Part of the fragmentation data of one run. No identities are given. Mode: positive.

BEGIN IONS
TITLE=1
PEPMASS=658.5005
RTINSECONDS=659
658.5009 658
546.3729 224
489.3180 157
467.3351 252
355.2124 188
243.0861 160
225.0747 999
207.0639 279
197.0786 167
179.0679 151
END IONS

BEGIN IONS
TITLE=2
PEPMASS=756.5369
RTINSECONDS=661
756.5388 999
644.4104 292
634.3077 274
633.3081 277
584.3938 230
573.2865 212
473.2686 185
472.2591 223
320.1472 363
256.1335 232
END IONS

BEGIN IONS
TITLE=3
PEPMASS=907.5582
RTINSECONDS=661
907.5565 780
904.5673 214
903.5669 212
630.2657 218
629.2583 486
593.2375 131
580.2273 246
579.2190 999
535.2253 144
460.1814 146
END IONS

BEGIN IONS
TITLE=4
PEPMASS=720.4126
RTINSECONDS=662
635.3190 145
634.3087 509
633.3073 999
574.2876 173
573.2835 449
559.2331 151
532.2369 220
531.2368 134
515.2475 102
473.2321 124
END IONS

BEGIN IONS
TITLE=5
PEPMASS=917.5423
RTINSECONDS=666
917.5389 528
915.5623 194
610.2741 209
609.2690 373
608.2598 197
605.2375 387
592.2634 384
591.2595 999
577.2389 240
531.2343 308
END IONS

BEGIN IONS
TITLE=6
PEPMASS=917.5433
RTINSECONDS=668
917.5424 985
915.5609 625
637.2632 811
609.2687 762
606.2429 570
605.2377 999
592.2575 516
591.2563 847
577.2408 734
545.2166 665
END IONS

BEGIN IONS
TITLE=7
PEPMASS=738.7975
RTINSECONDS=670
738.7969 999
736.7817 113
501.5151 70
500.5112 252
482.4931 86
476.4939 67
475.4948 196
474.4893 701
456.4742 100
236.2040 447
END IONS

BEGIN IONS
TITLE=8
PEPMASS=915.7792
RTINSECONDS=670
915.7781 494
883.7454 205
637.4152 403
609.4133 357
606.3857 367
605.3817 999
591.4019 183
577.3792 344
573.3458 221
545.3444 385
END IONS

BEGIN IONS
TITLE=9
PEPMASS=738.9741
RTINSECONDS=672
738.9741 999
736.9587 59
735.8398 20
391.4455 18
237.2634 54
236.2602 412
218.2399 24
200.2242 33
162.1897 33
144.1694 58
END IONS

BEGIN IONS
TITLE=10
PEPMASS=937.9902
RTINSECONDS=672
937.9884 673
660.5615 281
659.5594 763
629.5214 81
628.5225 161
627.5182 514
595.4750 62
553.4694 85
552.4714 332
551.4653 999
END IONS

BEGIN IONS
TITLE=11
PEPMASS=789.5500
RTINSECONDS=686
789.5471 999
786.5643 156
729.5303 187
677.4168 150
565.2966 150
353.1557 203
297.0969 195
279.0880 295
235.0964 152
189.0921 174
END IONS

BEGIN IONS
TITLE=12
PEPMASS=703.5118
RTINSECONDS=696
703.5115 999
622.3474 48
593.3878 74
592.3865 205
591.3882 352
479.2599 210
461.2497 99
367.1371 49
209.0834 47
190.1262 68
END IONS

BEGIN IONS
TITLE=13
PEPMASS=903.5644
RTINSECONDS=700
903.5634 999
626.2690 192
625.2656 559
607.2533 166
566.2471 175
565.2444 439
539.2597 136
538.2557 527
537.2491 253
503.2431 202
END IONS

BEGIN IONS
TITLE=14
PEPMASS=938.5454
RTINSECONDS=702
938.5484 275
662.2503 130
660.2487 117
659.2526 139
603.2288 303
602.2321 687
601.2294 999
555.1878 169
551.2007 288
525.2109 111
END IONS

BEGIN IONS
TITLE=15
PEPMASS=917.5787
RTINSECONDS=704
917.5764 550
640.2828 428
639.2821 758
607.2539 426
580.2665 568
579.2598 999
566.2477 251
565.2416 759
552.2713 327
503.2465 362
END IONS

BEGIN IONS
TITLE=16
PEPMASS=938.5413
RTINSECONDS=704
938.5393 253
661.2404 73
629.2227 117
604.2167 73
603.2316 317
602.2340 342
601.2273 999
555.1898 142
551.2057 73
525.2078 95
END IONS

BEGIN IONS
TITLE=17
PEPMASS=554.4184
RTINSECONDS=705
277.1243 86
276.1209 515
249.1288 44
248.1277 80
165.1082 135
164.1059 999
149.0804 44
149.0614 29
132.0795 24
119.0880 20
END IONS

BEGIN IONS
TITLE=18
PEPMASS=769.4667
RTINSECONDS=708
769.4678 830
766.6394 104
534.2540 139
533.2505 167
517.2495 122
516.2448 632
515.2416 999
487.2452 196
403.2941 100
388.2453 212
END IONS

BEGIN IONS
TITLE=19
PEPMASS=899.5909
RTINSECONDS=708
885.5474 230
626.2654 254
625.2651 999
607.2527 444
565.2433 691
539.2624 284
538.2546 667
537.2455 525
521.2547 357
503.2403 433
END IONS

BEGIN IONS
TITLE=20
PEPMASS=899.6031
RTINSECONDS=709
899.5978 178
625.2652 677
621.3066 187
607.2545 329
581.2727 279
565.2455 623
538.2569 999
537.2479 473
521.2522 193
503.2455 428
END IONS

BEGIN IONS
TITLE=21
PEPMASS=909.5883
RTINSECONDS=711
909.5900 999
905.6050 177
631.2784 610
613.2670 286
587.2864 285
582.2458 224
581.2401 517
555.2571 459
538.2547 234
537.2485 599
END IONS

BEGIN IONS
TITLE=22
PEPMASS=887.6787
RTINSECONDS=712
887.6782 999
610.3480 113
609.3440 368
608.3377 118
592.3353 308
591.3328 819
559.3017 163
549.3158 138
532.3064 82
531.3034 272
END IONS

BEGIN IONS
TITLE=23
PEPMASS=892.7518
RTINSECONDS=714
889.7518 551
888.7510 996
610.3968 531
609.3895 374
593.3851 325
592.3815 999
591.3782 592
560.3488 280
532.3472 251
531.3454 259
END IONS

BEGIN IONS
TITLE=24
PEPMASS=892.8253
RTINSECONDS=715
889.8233 600
888.8213 999
610.4446 387
609.4393 338
593.4318 258
592.4298 953
591.4259 522
560.3942 287
550.4052 216
532.3892 314
END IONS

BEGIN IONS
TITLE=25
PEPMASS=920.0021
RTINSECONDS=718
920.0051 999
591.5400 313
578.5651 441
563.5317 304
551.5287 348
535.5262 232
507.5169 230
506.5045 216
503.4811 201
477.4974 225
END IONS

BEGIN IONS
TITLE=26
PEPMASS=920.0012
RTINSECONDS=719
920.0011 780
918.0209 639
578.5637 328
564.5425 203
563.5334 370
553.5387 281
552.5347 625
551.5293 999
506.5115 242
477.4934 304
END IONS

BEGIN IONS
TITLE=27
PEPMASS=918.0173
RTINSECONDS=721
918.0172 601
831.9681 63
830.9658 100
640.5920 75
639.5850 213
607.5414 74
578.5651 67
553.5376 231
552.5347 567
551.5276 999
END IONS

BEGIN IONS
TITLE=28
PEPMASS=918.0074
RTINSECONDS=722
918.0065 668
831.9624 52
830.9586 88
640.5820 76
639.5789 178
607.5400 55
579.5300 61
553.5305 179
552.5280 765
551.5223 999
END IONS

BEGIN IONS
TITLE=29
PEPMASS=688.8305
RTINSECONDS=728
688.8311 999
408.3829 52
394.3809 289
393.3849 170
392.3816 742
356.3853 82
308.3200 49
154.1611 52
138.1186 66
120.0986 57
END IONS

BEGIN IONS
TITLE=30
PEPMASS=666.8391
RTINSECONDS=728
666.8373 657
390.4085 265
389.4101 288
388.4090 999
286.3271 641
219.2770 472
201.2578 223
142.1891 246
121.1574 237
107.1357 167
END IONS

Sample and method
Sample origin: Alcyonacea (coral)
Instrument: maXis 4G
Preparation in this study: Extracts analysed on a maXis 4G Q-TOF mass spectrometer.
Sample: material: coral extract; method: maXis 4G, LC-MS/MS
Data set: SIO coral
Tags: coral
Accession: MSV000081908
